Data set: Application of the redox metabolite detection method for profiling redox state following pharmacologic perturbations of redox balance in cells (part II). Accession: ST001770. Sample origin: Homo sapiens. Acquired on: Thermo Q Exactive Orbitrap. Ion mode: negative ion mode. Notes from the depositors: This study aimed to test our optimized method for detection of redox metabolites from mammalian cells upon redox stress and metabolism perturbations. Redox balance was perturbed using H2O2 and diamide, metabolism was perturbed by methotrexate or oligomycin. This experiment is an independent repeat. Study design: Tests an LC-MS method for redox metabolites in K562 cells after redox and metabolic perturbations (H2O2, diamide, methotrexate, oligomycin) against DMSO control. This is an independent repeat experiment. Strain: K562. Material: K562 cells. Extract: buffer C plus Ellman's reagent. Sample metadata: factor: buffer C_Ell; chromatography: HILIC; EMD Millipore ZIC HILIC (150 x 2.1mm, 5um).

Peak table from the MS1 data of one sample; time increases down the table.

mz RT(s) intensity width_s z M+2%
105.019 513 5.6e5 19 - -
229.977 513 5.2e5 19 - -
130.015 513 5.2e5 17 - -
146.867 513 5.1e5 9 - -
213.982 513 4.0e5 26 - -
306.986 513 3.6e5 10 - -
144.870 513 3.3e5 13 - -
321.049 513 3.1e5 6 1 -
168.836 513 2.2e5 11 - -
160.025 513 2.1e5 11 - -
72.943 513 2.0e5 11 - -
207.034 513 2.0e5 43 - -
239.077 513 1.8e5 9 - -
248.054 513 1.7e5 17 - -
561.971 513 1.6e5 6 1 -
369.122 513 1.3e5 16 - -
148.864 513 1.3e5 9 - -
319.007 513 1.2e5 6 - -
358.127 513 1.1e5 6 - -
247.046 513 9.1e4 6 - -
312.173 513 8.6e4 6 - -
268.801 513 8.3e4 6 - -
380.986 513 7.7e4 6 - -
362.994 513 7.2e4 6 - -
265.992 513 7.0e4 6 - -
293.011 513 7.0e4 6 - -
270.798 513 6.8e4 6 - -
246.057 514 5.0e5 17 - -
547.088 514 6.2e4 13 - -
226.985 515 5.9e5 15 - -
182.010 515 5.7e5 30 - -
246.020 515 4.9e5 6 - -
226.987 515 4.8e5 13 - -
174.041 515 4.5e5 26 - -
170.833 515 3.8e5 11 - -
162.839 515 3.5e5 21 - -
160.842 515 3.1e5 19 - -
194.059 515 2.2e5 9 - -
134.046 515 2.0e5 11 - -
233.044 515 1.7e5 9 - -
169.098 515 1.3e5 21 - -
396.972 515 9.4e4 6 - -
227.951 515 8.9e4 6 - -
266.804 515 8.9e4 6 - -
235.047 515 7.5e4 6 - -
568.004 515 5.9e4 6 - -
563.950 516 9.3e4 11 1 -
286.003 517 5.4e5 9 - -
229.002 517 4.5e5 12 1 -
223.997 517 2.1e5 5 - -
261.062 517 1.2e5 20 - -
426.938 517 1.1e5 6 - -
131.024 517 1.1e5 19 - -
134.865 517 1.1e5 13 - -
253.218 517 8.1e4 4 - -
226.956 517 7.8e4 9 - -
230.067 517 7.8e4 6 - -
534.218 517 7.5e4 6 - -
294.180 517 6.7e4 6 - -
436.950 517 6.7e4 6 - -
447.079 517 6.4e4 6 - -
427.127 517 6.3e4 9 - -
261.984 517 6.3e4 4 - -
283.030 517 5.8e4 13 - -
547.169 518 1.3e5 10 - -
371.084 518 9.5e4 13 - -
197.808 519 5.5e5 13 - -
199.805 519 2.6e5 26 - -
270.946 519 1.5e5 7 - -
393.084 519 1.2e5 11 - -
347.076 519 1.2e5 11 - -
323.063 519 1.2e5 14 - -
172.025 519 9.6e4 9 - -
309.047 519 9.3e4 6 - -
417.189 519 7.9e4 13 - -
567.001 519 7.6e4 11 - -
354.058 519 6.9e4 6 - -
280.104 519 6.6e4 9 - -
247.061 519 6.6e4 6 - -
407.991 519 6.4e4 7 - -
395.085 519 6.3e4 17 - -
277.033 519 6.0e4 9 - -
350.078 519 5.5e4 17 - -
366.110 520 8.1e5 28 - -
195.811 521 4.2e5 26 - -
327.058 521 1.3e5 17 - -
350.031 521 1.2e5 11 - -
123.062 521 1.1e5 13 - -
352.029 521 1.1e5 7 - -
366.058 521 1.0e5 7 - -
574.095 521 7.9e4 11 - -
343.089 521 6.8e4 6 - -
447.140 521 6.6e4 11 - -
364.119 521 6.5e4 11 - -
371.067 521 6.2e4 24 - -
344.076 521 6.0e4 6 - -
411.013 521 5.6e4 9 - -
277.145 521 5.4e4 9 - -
439.149 524 4.4e5 12 1 -
228.064 524 3.7e5 9 - -
74.025 524 3.3e5 15 - -
249.109 524 1.7e5 9 - -
194.049 524 1.6e5 9 - -
371.020 524 1.3e5 12 - -
116.072 524 1.3e5 26 - -
549.175 524 1.2e5 11 - -
481.101 524 1.2e5 5 - -
346.128 524 1.2e5 15 - -
133.014 524 1.2e5 30 - -
448.123 524 1.1e5 15 - -
369.111 524 9.8e4 15 - -
310.078 524 9.7e4 10 - -
257.982 524 9.6e4 11 - -
395.100 524 9.5e4 12 - -
187.098 524 9.2e4 9 - -
177.092 524 8.5e4 17 - -
483.098 524 7.1e4 6 - -
354.074 524 6.6e4 11 - -
245.959 524 6.4e4 6 - -
355.068 524 6.3e4 6 - -
239.963 524 5.6e4 6 - -
379.088 524 5.4e4 9 - -
199.991 524 5.4e4 9 - -
305.052 525 3.0e5 13 - -
680.249 525 1.9e5 9 1 45
288.120 526 9.2e5 10 1 -
328.117 526 6.7e5 11 1 -
664.120 526 6.0e5 13 1 3
166.039 526 3.8e5 15 - -
554.213 526 3.7e5 10 1 33
226.049 526 3.0e5 11 - -
316.117 526 3.0e5 10 - -
351.075 526 2.2e5 15 - -
298.115 526 2.2e5 15 1 -
334.126 526 2.0e5 23 - -
152.996 526 1.4e5 11 - -
428.111 526 1.4e5 6 - -
192.988 526 1.2e5 11 - -
181.027 526 1.1e5 9 - -
322.083 526 9.9e4 12 - -
397.116 526 9.9e4 5 - -
445.125 526 9.7e4 11 - -
110.025 526 9.4e4 9 - -
321.105 526 7.9e4 11 - -
299.106 526 7.0e4 9 - -
247.041 526 6.7e4 6 - -
386.123 526 6.6e4 13 - -
381.075 526 6.6e4 6 - -
375.155 526 5.6e4 9 - -
436.160 527 3.1e5 12 1 -
411.166 527 1.6e5 9 1 -
211.002 528 3.6e5 15 - -
130.087 528 3.4e5 37 - -
152.044 528 2.3e5 15 - -
328.079 528 2.1e5 14 - -
168.036 528 2.0e5 11 - -
227.202 528 1.9e5 4 - -
129.092 528 1.8e5 28 - -
78.959 528 1.6e5 11 - -
588.176 528 1.5e5 16 1 -
90.971 528 1.4e5 30 - -
181.992 528 1.2e5 28 - -
241.072 528 1.0e5 10 - -
331.556 528 9.8e4 12 - -
229.083 528 9.5e4 15 - -
690.322 528 9.5e4 11 - -
692.319 528 9.1e4 5 - -
137.036 528 9.1e4 17 - -
559.249 528 8.7e4 6 - -
302.101 528 8.3e4 11 - -
241.218 528 8.1e4 13 - -
167.024 528 7.9e4 9 - -
644.271 528 7.7e4 6 - -
215.056 528 7.2e4 13 - -
623.727 528 6.8e4 6 - -
540.217 528 6.7e4 11 - -
143.071 528 6.6e4 28 - -
294.077 528 6.3e4 9 - -
423.143 528 5.9e4 11 - -
198.986 528 5.5e4 13 - -
430.113 529 5.5e4 11 - -
188.021 530 4.7e5 17 - -
304.079 530 3.5e5 10 - -
163.074 530 3.5e5 21 - -
212.065 530 2.4e5 17 - -
81.046 530 1.9e5 32 - -
190.018 530 1.8e5 15 - -
382.105 530 1.6e5 13 - -
261.132 530 1.6e5 8 - -
295.885 530 1.5e5 10 - -
297.883 530 1.4e5 11 - -
335.017 530 1.4e5 37 - -
297.109 530 1.3e5 11 - -
346.090 530 1.2e5 9 - -
177.041 530 1.1e5 17 - -
74.991 530 1.1e5 30 - -
649.307 530 9.7e4 9 1 -
224.056 530 8.8e4 12 - -
245.053 530 7.9e4 5 - -
235.170 530 7.9e4 34 - -
